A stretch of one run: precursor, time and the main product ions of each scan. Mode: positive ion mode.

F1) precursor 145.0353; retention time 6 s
97.0077; 7
121.9663; 12
122.0193; 100
145.0353; 10

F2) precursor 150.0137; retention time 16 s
62.9821; 72
120.0032; 100
150.0138; 62

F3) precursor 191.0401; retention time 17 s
62.9821; 4
173.0298; 21
191.0403; 100

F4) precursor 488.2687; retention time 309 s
53.3271; 5
68.7429; 5
71.1598; 5
87.4893; 6
148.7728; 6
173.7231; 6
177.4768; 7
206.4048; 6
426.2745; 12
470.2582; 15
488.2703; 100

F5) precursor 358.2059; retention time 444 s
56.9655; 3
317.1791; 100
335.1899; 27
358.2057; 11

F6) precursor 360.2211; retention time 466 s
56.9653; 4
319.1947; 80
337.2054; 100
360.2211; 22

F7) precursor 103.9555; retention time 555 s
62.9295; 100

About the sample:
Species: Homo sapiens
Acquired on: Q Exactive
Preparation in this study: Positive mode LC-MS/MS on Q Exactive with C8, C18 or polar C18 columns.
This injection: method: positive mode, polar C18 column, Q Exactive
Project: HIV-Associated Neurocognitive Disorder Column Test
